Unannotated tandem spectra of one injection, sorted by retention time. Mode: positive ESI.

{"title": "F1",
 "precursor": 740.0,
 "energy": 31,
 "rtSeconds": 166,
 "peaks": [[730.8, 73], [726.6, 58], [720.9, 53], [699.0, 110], [692.3, 98], [688.1, 79], [687.3, 249], [682.3, 142], [681.6, 448], [674.8, 531], [674.0, 410], [669.9, 313], [665.3, 89], [664.1, 196], [644.9, 999], [578.2, 75], [569.2, 53], [449.1, 78], [334.0, 70], [263.1, 169], [236.2, 52], [235.2, 185]]}

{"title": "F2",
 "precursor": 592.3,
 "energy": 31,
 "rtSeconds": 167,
 "peaks": [[578.3, 50], [577.5, 37], [569.2, 46], [566.9, 95], [559.3, 53], [552.7, 37], [543.9, 42], [539.6, 37], [515.9, 52], [513.4, 54], [512.7, 64], [511.5, 321], [504.2, 51], [483.9, 999], [448.9, 177], [440.1, 41], [434.9, 60], [426.0, 59], [334.2, 39], [263.0, 242], [236.2, 44], [235.2, 200]]}

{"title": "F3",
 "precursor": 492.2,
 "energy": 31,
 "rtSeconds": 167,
 "peaks": [[483.3, 482], [478.9, 79], [477.9, 30], [475.5, 44], [474.6, 100], [451.0, 45], [449.3, 56], [443.2, 35], [440.7, 45], [432.6, 34], [430.4, 36], [350.3, 30], [277.1, 150], [276.1, 999], [260.2, 47], [259.1, 400], [242.1, 126], [165.2, 141], [156.2, 34]]}

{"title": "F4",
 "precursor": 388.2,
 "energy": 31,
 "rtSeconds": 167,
 "peaks": [[371.2, 999]]}

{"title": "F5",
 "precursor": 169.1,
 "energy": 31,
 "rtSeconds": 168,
 "peaks": [[151.1, 999], [150.2, 332]]}

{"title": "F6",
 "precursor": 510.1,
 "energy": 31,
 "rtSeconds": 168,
 "peaks": [[501.0, 65], [495.5, 36], [493.2, 52], [458.8, 854], [455.5, 33], [454.5, 999], [450.4, 34], [449.4, 73], [334.2, 31], [333.1, 161], [206.1, 43], [205.1, 287], [177.1, 265]]}

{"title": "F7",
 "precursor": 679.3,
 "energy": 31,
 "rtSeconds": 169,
 "peaks": [[668.0, 153], [667.4, 180], [666.4, 37], [664.3, 69], [663.6, 53], [661.6, 59], [660.3, 74], [633.7, 179], [611.4, 187], [606.0, 999], [605.3, 979], [599.7, 355], [597.9, 33], [584.6, 33], [581.8, 39], [568.7, 367], [562.7, 91], [550.0, 167], [540.9, 62], [437.5, 43], [333.2, 112], [205.1, 95]]}

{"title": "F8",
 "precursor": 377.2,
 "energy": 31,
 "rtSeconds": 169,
 "peaks": [[359.1, 139], [244.1, 122], [243.1, 999]]}

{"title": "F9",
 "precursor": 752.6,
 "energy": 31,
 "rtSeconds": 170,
 "peaks": [[742.7, 295], [741.9, 484], [740.1, 255], [739.2, 999], [735.6, 397], [734.5, 479], [732.4, 295], [729.8, 256], [716.9, 375], [715.5, 596], [712.1, 323], [708.1, 255], [705.8, 392], [697.1, 291], [696.2, 540], [691.6, 318], [687.5, 250], [683.8, 271], [662.2, 358], [646.2, 271], [643.2, 291], [377.3, 472]]}

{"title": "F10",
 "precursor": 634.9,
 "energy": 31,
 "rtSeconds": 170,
 "peaks": [[626.1, 117], [623.8, 94], [621.6, 123], [610.0, 92], [605.8, 120], [601.9, 334], [600.6, 103], [596.7, 186], [596.0, 451], [592.4, 310], [588.0, 205], [569.3, 193], [568.5, 70], [559.3, 999], [553.3, 182], [546.8, 58], [535.9, 87], [529.3, 89], [483.8, 223], [415.2, 63], [286.1, 59], [245.1, 66]]}

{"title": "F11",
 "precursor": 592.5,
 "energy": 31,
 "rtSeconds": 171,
 "peaks": [[583.5, 361], [579.4, 249], [578.8, 62], [572.9, 32], [566.5, 32], [564.1, 36], [563.3, 74], [559.4, 999], [553.4, 56], [546.2, 55], [531.4, 171], [526.7, 36], [483.9, 91], [416.2, 52], [359.1, 31], [245.0, 181], [217.2, 61]]}

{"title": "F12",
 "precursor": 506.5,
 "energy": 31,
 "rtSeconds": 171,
 "peaks": [[497.5, 124], [493.3, 33], [488.6, 43], [456.1, 49], [455.2, 771], [451.7, 32], [451.0, 999], [450.2, 34], [449.4, 50], [334.2, 35], [333.2, 132], [205.0, 282], [177.1, 286]]}

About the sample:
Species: Rattus norvegicus
Acquired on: Thermo Q Exactive Orbitrap
Material: brain tissue
Method: positive mode, reversed phase C18-PFP
Run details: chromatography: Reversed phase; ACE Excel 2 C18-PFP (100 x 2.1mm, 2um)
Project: Cocaine administration and withdrawal
